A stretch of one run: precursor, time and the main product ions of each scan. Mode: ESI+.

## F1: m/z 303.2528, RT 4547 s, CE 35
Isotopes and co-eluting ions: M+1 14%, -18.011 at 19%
mass/charge	Rel. Int.
267.0909	1000
285.1469	521
241.1566	128
249.2967	40

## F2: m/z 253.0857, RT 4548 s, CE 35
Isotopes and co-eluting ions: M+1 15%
mass/charge	Rel. Int.
151.0746	1000
235.0199	793
238.1032	382
211.1502	221
217.2080	176
152.0025	87
225.2296	75
129.0860	66
141.0785	65
95.0219	61
235.9832	61
169.0720	54
205.9984	46
160.8971	44
135.0867	42
198.0508	41
207.1188	40
139.0349	38

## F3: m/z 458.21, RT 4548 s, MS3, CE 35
mass/charge	Rel. Int.
415.3181	1000
261.2875	495
304.3510	220
243.3268	177
163.0630	48
154.9307	41
429.4393	35
440.2807	32
149.1679	28
177.0334	23
307.2497	22
210.4167	21

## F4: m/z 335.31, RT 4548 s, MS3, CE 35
mass/charge	Rel. Int.
317.3461	1000
261.3963	340
161.0822	267
159.1134	200
133.0115	197
147.1651	185
187.3510	158
177.0792	153
131.1353	152
173.0844	148
149.1538	146
109.0730	135
243.1955	122
189.0096	121
104.9734	109
208.9801	95
277.3877	94
203.3372	94

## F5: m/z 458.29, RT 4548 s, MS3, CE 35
mass/charge	Rel. Int.
415.3358	1000
304.2905	900
234.6177	421
243.3413	306
202.9434	190
227.3569	184
378.5333	177
305.5823	154
349.3854	96
261.4695	84
280.5023	84
440.5999	84
215.0221	83
373.9285	65
193.2675	65

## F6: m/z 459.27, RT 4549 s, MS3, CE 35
mass/charge	Rel. Int.
416.3055	1000
262.2863	472
415.1701	450
261.2943	266
305.4071	146
304.2986	115
244.2465	69
155.0675	68
361.3769	64
287.6190	45
180.5049	45
189.2523	44
360.4079	42
336.3406	40
428.9754	38
440.9031	35
243.3392	31
373.2854	29

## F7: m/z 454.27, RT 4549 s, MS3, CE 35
mass/charge	Rel. Int.
426.3377	1000
300.2828	349
408.3618	226
341.2643	112
252.1567	102
436.3598	69
268.2145	55
286.3176	51
282.3110	42

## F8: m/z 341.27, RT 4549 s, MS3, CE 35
mass/charge	Rel. Int.
269.2544	1000
251.9427	963
186.9963	871
97.9839	210
129.0907	73
143.1736	47
168.9830	43
111.0405	40
172.9142	39
322.9609	38
295.4134	22

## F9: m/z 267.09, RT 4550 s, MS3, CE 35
mass/charge	Rel. Int.
249.2183	1000
231.2427	375
179.1467	267
110.9056	167
165.1855	142
211.1049	100
183.0078	94
207.2307	89
168.9478	86
184.8763	79
171.0607	77
138.8958	70
197.0785	70
175.0052	49
225.0169	47
94.9714	42
153.0801	41
133.0936	39

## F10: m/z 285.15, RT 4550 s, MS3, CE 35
mass/charge	Rel. Int.
267.1028	1000
249.2039	862
231.2541	185
196.9936	162
183.0678	147
185.0740	127
156.8315	126
171.0092	84
224.9074	79
134.8397	62
195.2845	56
215.1072	55
241.3124	54
169.0746	53
143.3087	50
239.1870	49
210.8008	46
150.9350	45

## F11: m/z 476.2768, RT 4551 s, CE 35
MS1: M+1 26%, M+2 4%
mass/charge	Rel. Int.
458.2246	1000
335.2954	498
415.2350	78
261.2180	21

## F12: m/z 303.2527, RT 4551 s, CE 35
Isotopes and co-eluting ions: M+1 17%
mass/charge	Rel. Int.
267.1143	1000
285.2230	568
249.2142	71
241.1569	71
229.0726	42

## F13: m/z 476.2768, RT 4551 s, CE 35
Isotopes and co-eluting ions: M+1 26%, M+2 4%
mass/charge	Rel. Int.
459.2196	1000
336.4108	413
458.2175	329
335.3766	160
416.2725	120
415.4807	40
262.2574	26

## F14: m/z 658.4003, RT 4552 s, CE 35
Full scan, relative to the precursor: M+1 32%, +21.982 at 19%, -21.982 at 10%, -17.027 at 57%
mass/charge	Rel. Int.
640.4696	1000
317.0055	540
543.5140	279
517.4520	223
641.4553	141
527.1102	135
568.2544	122
629.9656	120
584.4590	95
396.3289	94
315.1373	91
387.1135	90
552.5316	89
558.4265	88
537.5135	85
531.7088	82
551.4929	78
622.7463	77

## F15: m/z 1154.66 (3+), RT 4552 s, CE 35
mass/charge	Rel. Int.
1914.6361	1000
1972.2894	555
1991.9734	551
1954.8429	472
1949.9181	414
1859.7902	269
1985.1678	204
1964.4606	161
1970.4543	116
1938.7157	112
1882.6984	108
1963.4210	100
1979.9950	90
1837.1664	85
1943.6027	82
1734.9523	77
1939.5565	74
1942.2625	69

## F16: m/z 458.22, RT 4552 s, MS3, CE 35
mass/charge	Rel. Int.
415.1684	1000
261.2552	379
243.1361	267
304.2970	146
155.1258	43
172.9754	31
335.1940	26
376.1054	26
331.3359	25
163.1932	25
307.2107	22
147.1609	21

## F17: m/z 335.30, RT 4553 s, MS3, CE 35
mass/charge	Rel. Int.
317.2939	1000
187.3054	975
243.2583	756
149.1349	750
261.1888	609
121.0664	586
173.1938	581
147.0878	562
133.0180	454
161.0016	435
235.0952	417
175.1278	392
119.0544	298
225.2884	296
162.9070	249
117.1335	246
171.0243	226
277.3713	224

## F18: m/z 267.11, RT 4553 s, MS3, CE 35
mass/charge	Rel. Int.
249.2842	1000
231.1266	635
193.2480	118
165.0941	116
211.0841	92
125.0136	92
197.0281	90
199.0067	78
178.9560	68
207.2613	65
167.0584	63
127.2028	57
157.1291	55
138.9803	52
185.1486	52
153.0454	48
170.9188	42
169.0906	35

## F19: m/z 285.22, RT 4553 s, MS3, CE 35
mass/charge	Rel. Int.
267.0872	1000
249.3062	940
196.9538	335
214.8501	166
170.8381	146
224.9714	144
143.0292	114
193.2099	105
248.6532	74
185.2097	73
169.0781	63
211.0827	57
250.1923	53
231.3742	38
96.9844	37
124.9093	32
123.3328	29
113.0368	28

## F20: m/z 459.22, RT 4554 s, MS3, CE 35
mass/charge	Rel. Int.
416.1870	1000
262.2823	310
415.4982	116
261.1718	103
441.5419	88
440.8518	75
336.5159	61
244.0624	61
334.3327	41
154.9182	39
305.4279	37
361.2864	32
135.0356	31
329.2740	29
218.3954	28
276.4571	27
163.2179	27
164.0892	26

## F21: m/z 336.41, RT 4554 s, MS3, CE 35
mass/charge	Rel. Int.
136.1615	1000
147.1336	900
204.3375	732
318.5581	708
220.3138	582
177.7212	562
262.2706	527
159.0942	503
150.1904	463
146.1657	419
102.8195	412
188.1423	364
331.2745	350
300.3616	344
198.9733	305
235.3387	294
280.2653	285
200.4039	267

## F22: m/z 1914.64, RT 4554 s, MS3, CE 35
mass/charge	Rel. Int.
1838.4854	1000
1816.6167	776
1902.7703	618
1862.6284	606
1831.3074	600
1899.9619	594
1789.6150	514
1895.2468	438
1819.0142	438
1870.8086	391
1878.4065	302
1791.5815	271
1855.1084	261
1883.2168	240
1850.6521	202
1880.5969	192
1770.9995	183
627.1066	180

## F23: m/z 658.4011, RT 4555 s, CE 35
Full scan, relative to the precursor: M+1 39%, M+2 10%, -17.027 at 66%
mass/charge	Rel. Int.
640.8510	1000
317.1974	488
640.1976	284
478.8455	281
623.0732	263
513.2305	248
566.1523	230
614.1356	230
517.5331	191
430.2305	190
501.2278	160
613.0588	157
630.7708	153
478.1086	138
360.3388	137
570.2569	136
471.6913	125
545.9118	123

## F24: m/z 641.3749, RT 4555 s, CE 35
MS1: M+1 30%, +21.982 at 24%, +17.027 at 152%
mass/charge	Rel. Int.
623.3802	1000
622.7275	469
605.2998	394
557.4120	358
556.6508	118
604.3633	112
574.9442	82
587.3768	69
510.9091	52
483.3758	51
544.6361	46
586.4432	39
220.0170	38
354.2217	35
542.3851	32
595.1666	31
614.5598	31
212.9225	25

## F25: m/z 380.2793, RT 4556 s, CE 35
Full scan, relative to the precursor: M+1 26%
mass/charge	Rel. Int.
261.3018	1000
362.3823	962
243.2313	319
119.9701	286
334.3311	89
344.3864	71
324.2625	67
272.2470	63
258.2156	62
249.0201	60
298.1036	49
200.0760	42
284.1753	41
177.0737	40
296.1152	39
310.2039	39
186.0779	37
363.2460	35

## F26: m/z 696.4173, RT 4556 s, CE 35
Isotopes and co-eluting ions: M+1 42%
mass/charge	Rel. Int.
499.2477	1000
678.5485	831
677.5848	727
651.1666	498
603.6248	444
355.2957	436
534.4438	430
520.3334	407
609.4799	350
684.1010	287
397.1103	280
564.3983	270
673.2088	269
566.4542	267
652.4429	265
583.4886	262
633.8432	245
288.0742	231

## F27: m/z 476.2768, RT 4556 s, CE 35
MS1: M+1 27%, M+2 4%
mass/charge	Rel. Int.
459.1737	1000
336.3806	417
335.2695	81
416.1916	66
262.2770	43
460.0959	24
389.2815	24
415.3254	22

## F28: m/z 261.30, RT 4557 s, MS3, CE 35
mass/charge	Rel. Int.
243.3149	1000
159.2157	123
187.1602	117
163.1020	86
233.3168	76
148.8013	64
151.1856	63
137.0019	56
135.0756	49
177.1134	34
161.1722	34
175.1456	31
215.2708	29
168.8570	27
145.2850	22
126.9951	22

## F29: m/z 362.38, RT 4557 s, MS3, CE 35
mass/charge	Rel. Int.
316.3204	1000
334.2703	621
234.5493	466
264.1863	438
318.7978	379
272.3830	336
261.2128	292
344.2304	271
252.1283	249
268.0618	204
231.2184	117
263.0883	93
194.2480	82

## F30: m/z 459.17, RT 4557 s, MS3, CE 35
mass/charge	Rel. Int.
416.3531	1000
415.1181	352
305.3918	331
244.0280	283
285.0586	276
261.4589	272
322.5088	252
262.4368	179

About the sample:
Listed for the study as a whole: food metagenome, blank sample
Instrument: LTQ-FT (Thermo Fisher Scientific)
Sample: food: Natto; organism: food metagenome
Study: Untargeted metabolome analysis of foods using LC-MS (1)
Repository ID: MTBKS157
